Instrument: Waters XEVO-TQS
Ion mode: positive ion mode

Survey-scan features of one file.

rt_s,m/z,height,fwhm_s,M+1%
6,101.844,3.1e6,14,-
7,198.748,3.6e6,8,-
7,150.040,3.2e6,13,-
7,149.272,3.0e6,5,-
7,118.934,2.9e6,8,-
8,115.925,3.8e6,56,-
8,149.848,3.6e6,5,-
9,124.118,3.1e6,7,-
9,87.699,3.1e6,6,-
11,102.036,3.7e6,9,-
11,194.204,3.0e6,7,-
11,199.004,2.9e6,8,-
12,142.551,3.8e6,15,-
12,59.345,3.6e6,11,-
12,118.229,3.4e6,11,-
14,116.117,3.4e6,7,-
15,100.052,2.6e6,12,-
16,149.976,3.8e6,10,-
16,143.832,3.3e6,9,-
16,134.103,3.1e6,15,-
16,143.960,3.0e6,7,-
16,104.020,2.9e6,6,-
16,140.951,2.8e6,10,-
17,133.719,3.6e6,24,-
17,190.683,3.5e6,7,-
17,117.461,3.4e6,13,-
17,178.970,3.2e6,8,-
17,150.232,3.0e6,13,-
18,143.063,3.8e6,7,-
18,133.975,3.0e6,6,-
18,226.718,3.0e6,8,-
19,124.182,3.4e6,7,-
19,101.908,3.0e6,11,-
20,149.848,3.3e6,16,-
20,74.322,3.3e6,11,-
21,282.723,3.5e6,11,-
21,184.283,3.2e6,20,-
21,172.762,3.2e6,7,-
22,282.531,3.9e6,13,-
22,88.211,3.2e6,7,-
22,87.827,3.2e6,20,-
22,133.591,2.6e6,5,-
23,283.043,3.4e6,7,-
23,194.012,3.3e6,13,-
23,140.695,3.2e6,5,-
24,218.974,3.5e6,18,-
24,134.167,3.5e6,8,-
24,159.257,3.4e6,4,-
25,111.317,3.9e6,11,-
25,144.728,3.8e6,11,-
25,144.856,3.4e6,37,-
25,124.054,3.4e6,11,-
25,96.404,3.3e6,24,-
26,115.797,3.4e6,12,-
26,190.875,3.1e6,21,-
26,116.053,2.5e6,7,-
27,218.846,3.9e6,23,-
27,190.811,3.6e6,11,-
27,103.828,3.5e6,11,-
27,199.004,3.5e6,6,-
27,128.278,3.4e6,8,-
28,117.717,3.8e6,19,-
28,149.720,3.7e6,22,-
28,184.347,3.2e6,10,-
28,190.619,3.2e6,9,-
28,149.784,3.1e6,16,-
28,58.449,2.9e6,9,-
29,99.988,3.6e6,6,-
29,226.846,3.6e6,6,-
29,133.847,3.4e6,22,-
30,300.452,3.8e6,12,-
30,239.007,3.7e6,4,-
30,238.879,3.7e6,6,-
30,301.220,3.6e6,13,-
30,150.168,3.6e6,19,-
30,191.067,3.5e6,18,-
30,283.107,3.4e6,9,-
30,100.180,3.2e6,12,-
30,173.082,3.1e6,8,-
30,144.536,3.1e6,8,-
30,147.800,3.1e6,8,-
30,144.152,3.0e6,14,-
31,190.939,3.8e6,13,-
31,239.199,3.5e6,6,-
31,227.294,3.4e6,8,-
31,87.891,3.3e6,11,-
32,143.191,3.3e6,7,-
34,96.340,3.5e6,12,-
34,133.655,3.3e6,22,-
34,129.942,3.1e6,23,-
35,300.644,4.0e6,23,-
35,133.783,3.3e6,25,-
36,115.861,3.6e6,11,-
36,176.474,3.4e6,7,-
37,301.284,3.5e6,7,-
37,85.203,3.4e6,8,-
37,190.875,3.4e6,6,-
37,123.542,3.3e6,13,-
37,112.917,3.2e6,10,-
37,99.924,3.2e6,8,-
